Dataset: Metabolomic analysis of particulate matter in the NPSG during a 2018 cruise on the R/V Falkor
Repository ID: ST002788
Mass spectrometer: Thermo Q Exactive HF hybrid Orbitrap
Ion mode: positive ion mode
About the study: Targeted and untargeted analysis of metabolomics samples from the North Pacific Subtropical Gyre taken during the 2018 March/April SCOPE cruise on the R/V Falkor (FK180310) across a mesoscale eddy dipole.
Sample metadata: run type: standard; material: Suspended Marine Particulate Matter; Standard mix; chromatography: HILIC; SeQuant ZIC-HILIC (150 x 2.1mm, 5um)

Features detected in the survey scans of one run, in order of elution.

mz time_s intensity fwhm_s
140.079 307 5.4e4 14
404.264 307 4.4e4 8
131.049 308 8.0e4 17
199.041 308 4.9e4 28
90.055 308 4.5e4 8
205.122 308 4.3e4 11
183.113 309 5.7e4 52
135.067 309 5.0e4 16
329.196 309 4.7e4 19
297.049 309 4.4e4 15
150.027 309 4.1e4 5
107.049 311 9.9e4 33
151.098 311 4.8e4 18
221.154 312 5.1e4 8
416.066 313 1.7e5 21
174.136 313 9.0e4 23
199.181 314 9.2e4 63
450.139 314 6.8e4 21
104.058 314 5.3e4 13
265.143 314 5.2e4 8
157.122 314 4.7e4 7
234.077 315 6.3e4 46
128.131 315 6.0e4 20
216.123 315 5.8e4 38
404.228 315 5.4e4 5
163.098 315 5.3e4 18
126.078 315 5.0e4 19
189.113 315 4.5e4 13
271.190 315 4.2e4 8
198.099 316 7.6e4 18
143.067 316 6.5e4 112
153.102 316 5.9e4 26
157.170 316 5.6e4 23
243.159 316 5.0e4 14
422.275 316 4.2e4 8
188.092 317 1.2e5 27
159.117 318 5.2e4 9
218.102 318 4.7e4 10
125.090 318 4.3e4 12
159.028 318 7.5e4 21
354.212 319 5.8e4 16
232.191 319 5.7e4 11
135.067 321 5.9e4 27
103.087 322 1.7e5 10
126.103 322 1.5e5 6
87.056 322 7.8e4 154
128.082 322 7.0e4 39
117.102 322 5.7e4 6
138.066 322 5.3e4 17
128.107 323 3.9e4 5
129.066 324 6.5e4 24
122.105 324 5.9e4 21
136.087 324 5.7e4 44
226.108 324 5.6e4 5
151.098 324 5.5e4 8
162.984 324 4.7e4 10
212.140 325 2.2e5 24
313.164 325 7.9e4 371
360.238 325 6.2e4 38
234.185 325 5.3e4 10
71.050 325 5.0e4 6
348.238 325 4.6e4 6
281.175 325 4.4e4 10
297.049 325 4.1e4 9
286.148 326 1.3e5 32
113.054 326 1.3e5 21
287.149 326 8.3e4 217
168.150 326 8.2e4 27
173.117 326 6.0e4 75
329.158 326 5.7e4 39
335.189 326 5.3e4 32
448.254 326 4.9e4 8
90.055 326 4.8e4 13
116.118 326 4.6e4 7
281.138 326 4.4e4 7
148.087 327 5.6e4 29
204.079 327 5.0e4 15
106.065 327 5.0e4 20
142.054 327 4.9e4 11
325.164 327 4.0e4 10
154.123 329 5.9e4 62
392.287 329 5.9e4 38
84.081 329 4.5e4 7
95.024 330 1.5e5 363
150.077 330 1.5e5 20
183.160 330 5.2e4 10
227.091 330 5.1e4 14
114.055 330 4.8e4 14
278.211 331 6.9e4 167
340.072 331 6.9e4 14
445.018 331 6.7e4 9
299.185 331 5.9e4 15
273.170 331 4.6e4 8
167.118 331 4.0e4 12
137.132 332 6.0e4 12
317.159 332 5.6e4 8
294.952 332 4.4e4 4
126.091 332 4.3e4 7
153.102 333 4.4e4 10
434.275 334 4.5e4 7
221.153 334 4.5e4 7
443.020 335 1.5e5 16
124.037 335 5.3e4 8
108.081 335 4.7e4 8
243.207 336 5.9e4 18
404.264 336 5.3e4 9
297.049 337 5.4e4 10
454.264 337 4.8e4 6
234.097 337 4.7e4 7
286.165 337 4.6e4 6
166.098 339 1.2e5 167
364.196 339 1.1e5 145
398.125 339 6.9e4 13
381.230 339 5.9e4 5
138.100 339 5.9e4 56
335.189 339 5.8e4 12
83.086 339 4.9e4 5
71.050 339 4.5e4 5
91.089 340 1.8e5 20
201.018 340 9.5e4 22
241.003 340 9.2e4 423
91.098 340 9.1e4 19
295.190 340 5.9e4 59
237.112 340 5.7e4 13
348.238 340 4.9e4 4
317.159 340 5.9e4 26
90.047 341 6.1e4 14
234.185 341 5.2e4 10
243.159 341 5.1e4 6
219.170 342 6.8e4 10
120.972 342 5.7e4 35
404.264 342 4.9e4 13
90.137 342 4.3e4 5
346.186 343 5.7e4 18
128.082 343 5.5e4 5
232.191 343 4.9e4 23
415.140 344 2.1e5 19
162.076 344 8.2e4 35
266.123 344 8.1e4 83
193.086 344 5.4e4 9
225.123 344 4.6e4 12
244.111 345 2.0e5 30
239.021 345 6.8e4 23
466.264 345 5.0e4 11
196.108 346 7.4e4 20
147.080 346 5.7e4 53
448.254 346 5.2e4 5
429.004 348 1.1e5 28
96.089 348 5.3e4 5
228.159 349 7.8e4 40
77.073 349 7.7e4 16
159.117 349 6.0e4 23
162.984 349 5.4e4 14
394.207 349 4.3e4 7
401.125 350 2.4e5 15
151.098 350 4.5e4 7
326.056 351 1.5e5 24
390.248 351 6.6e4 81
431.003 351 6.3e4 11
216.123 351 5.4e4 27
122.105 351 5.3e4 13
414.989 351 5.2e4 13
245.051 351 4.4e4 10
399.145 352 5.4e4 15
106.065 352 5.3e4 11
316.212 352 5.0e4 8
234.097 352 4.9e4 7
348.238 352 4.7e4 9
126.103 352 4.7e4 5
71.050 352 4.6e4 8
218.103 352 4.5e4 5
214.144 353 5.9e4 65
330.191 353 5.3e4 5
385.129 354 9.1e4 15
153.077 354 6.0e4 134
448.254 355 6.5e4 5
376.196 355 6.2e4 46
271.116 355 5.9e4 7
289.164 355 5.8e4 17
61.085 356 9.9e4 22
265.143 356 4.6e4 11
157.170 357 5.5e4 5
155.982 357 4.5e4 4
233.089 359 8.2e4 13
228.091 359 5.9e4 9
107.049 359 5.6e4 16
354.939 359 5.5e4 7
153.102 359 5.4e4 10
140.079 359 5.0e4 8
116.052 360 1.6e5 15
139.030 360 7.6e4 11
124.037 360 6.1e4 18
183.113 360 5.8e4 17
108.081 360 5.4e4 10
87.045 361 4.1e4 15
382.082 362 2.6e5 21
388.208 362 8.4e4 23
235.090 362 7.9e4 20
184.105 362 6.5e4 97
234.077 362 6.4e4 35
161.132 362 5.4e4 27
87.100 363 8.6e4 15
207.138 363 6.2e4 58
167.143 363 6.1e4 16
192.102 363 5.7e4 14
340.348 363 5.6e4 16
127.112 364 6.9e4 64
84.056 364 6.2e4 19
234.185 364 5.8e4 9
404.228 364 5.2e4 7
163.098 364 4.8e4 11
142.086 365 6.9e4 22
151.098 365 6.8e4 13
232.191 365 6.1e4 11
142.054 365 5.7e4 8
122.105 365 5.6e4 6
160.097 366 2.6e5 26
392.228 366 1.8e5 266
438.270 366 7.9e4 169
340.196 366 7.9e4 128
264.180 366 7.4e4 129
290.269 366 7.2e4 60
222.149 366 5.3e4 4
450.270 367 9.0e4 106
251.164 367 8.1e4 23
244.118 367 5.5e4 11
346.186 367 5.1e4 7
198.112 367 5.1e4 44
286.165 367 4.8e4 4
83.086 368 6.2e4 14
290.160 368 2.4e5 499
276.144 369 2.0e5 478
112.087 369 9.1e4 47
149.082 369 8.5e4 261
114.067 369 8.4e4 9
317.159 369 7.4e4 10
128.082 369 7.3e4 23
354.212 369 6.9e4 31
126.103 369 6.8e4 8
135.067 369 5.3e4 12
183.113 369 4.8e4 14
119.086 370 1.7e5 18
141.054 370 6.9e4 74
219.174 370 6.2e4 15
189.123 371 2.0e5 22
302.160 371 9.6e4 432
182.118 371 8.1e4 23
331.175 371 7.6e4 85
224.128 371 6.5e4 96
226.107 371 6.5e4 13
329.158 371 5.8e4 9
316.212 371 5.6e4 15
137.133 371 5.0e4 6
101.079 371 4.9e4 7
177.127 372 1.3e5 387
390.248 372 7.0e4 24
318.155 372 6.8e4 118
275.149 372 5.6e4 4
108.081 372 4.9e4 6
292.139 373 9.5e4 306
231.123 373 8.9e4 238
184.097 373 5.5e4 7
354.939 373 5.4e4 12
95.050 374 1.4e5 103
106.065 374 8.9e4 65
315.301 374 8.7e4 53
216.123 374 7.4e4 76
143.067 374 7.4e4 10
289.164 374 6.7e4 20
196.097 374 6.3e4 38
243.207 374 6.3e4 19
338.181 375 5.6e4 48
126.041 376 9.1e4 84
335.189 376 6.7e4 7
360.238 376 6.5e4 38
337.204 376 6.4e4 15
101.025 376 6.3e4 8
227.091 376 5.9e4 15
390.212 377 9.0e4 57
239.164 377 8.9e4 188
272.149 377 7.9e4 13
285.133 377 7.7e4 40
228.131 377 7.1e4 32
279.159 377 6.5e4 7
173.117 377 6.3e4 27
160.133 377 1.7e5 17
114.055 377 8.2e4 48
196.133 378 9.1e4 291
158.015 378 8.1e4 11
136.076 378 7.2e4 104
295.190 378 6.4e4 20
244.191 378 6.4e4 86
184.105 378 5.6e4 9
124.004 378 5.0e4 7
84.081 378 4.6e4 7
313.044 379 1.0e5 261
172.133 379 8.7e4 24
218.102 379 7.0e4 5
164.107 379 6.6e4 76
143.067 379 5.8e4 7
154.123 379 5.2e4 6
179.143 380 9.3e4 438
175.112 380 8.0e4 5
240.123 380 6.9e4 13
202.108 381 8.6e4 206
332.170 381 7.9e4 15
193.155 381 7.7e4 16
283.154 382 1.4e5 379
193.142 382 1.1e5 459
118.155 382 1.1e5 8
167.154 382 1.1e5 39
210.113 382 8.5e4 245
121.032 382 7.8e4 14
304.212 382 7.4e4 145
357.190 382 6.6e4 13
454.264 382 5.3e4 7
95.050 383 1.2e5 51
313.143 383 8.2e4 13
269.010 383 8.2e4 25
193.134 383 5.8e4 9
444.867 383 5.7e4 6
118.418 384 2.5e5 7
145.050 384 1.7e5 21
118.182 384 1.3e5 16
203.372 384 8.0e4 14
103.039 384 7.8e4 30
204.878 384 7.7e4 12
178.123 384 7.2e4 34
142.069 384 6.7e4 8
90.055 384 6.3e4 25
96.089 384 5.3e4 5
183.076 385 1.7e5 23
91.030 385 1.4e5 472
117.967 385 9.6e4 18
149.133 385 6.9e4 8
126.103 385 6.2e4 19
242.150 386 2.5e5 20
181.170 386 2.0e5 533
408.259 386 1.0e5 85
259.118 386 9.3e4 94
227.091 386 8.7e4 25
226.107 386 8.2e4 19
242.139 386 8.1e4 162
442.868 386 7.6e4 13
327.180 386 7.2e4 8
120.972 386 7.1e4 36
163.098 386 7.0e4 13
237.112 386 6.8e4 29
369.228 386 4.5e4 9
268.104 387 2.6e5 23
176.139 387 1.5e5 16
247.166 387 1.2e5 62
410.238 387 9.5e4 159
227.283 387 9.3e4 31
392.287 387 7.0e4 58
139.098 387 6.9e4 15
225.123 387 6.1e4 10
272.149 387 6.1e4 21
317.160 387 6.1e4 13
123.103 388 1.8e5 16
235.165 388 1.1e5 12
162.984 388 7.7e4 145
166.071 388 5.6e4 11
320.170 388 1.2e5 159
93.041 388 9.5e4 24
294.154 388 9.3e4 233
390.249 388 7.2e4 12
102.055 388 6.7e4 13
434.238 388 6.3e4 54
290.269 388 6.3e4 27
243.206 388 6.1e4 16
83.050 389 7.0e4 58
143.107 389 6.6e4 16
218.102 389 6.4e4 48
227.018 389 5.8e4 13
285.169 390 1.3e5 424
418.243 390 7.6e4 11
228.131 390 7.1e4 21
318.155 390 6.7e4 16
424.254 390 6.7e4 27
378.248 390 6.7e4 132
121.958 390 6.3e4 17
394.207 390 6.2e4 9
396.223 390 6.0e4 28
115.123 390 5.6e4 6
214.144 390 5.4e4 13
184.105 390 5.3e4 8
316.212 390 5.3e4 12
274.129 390 4.8e4 8
162.076 391 1.3e5 21
466.265 391 7.6e4 5
313.164 391 6.9e4 54
151.123 391 6.8e4 97
101.108 391 6.7e4 51
277.199 391 6.1e4 13
105.045 391 5.7e4 9
289.165 391 5.4e4 6
329.158 391 5.3e4 10
297.049 391 5.2e4 5
123.964 391 5.1e4 7
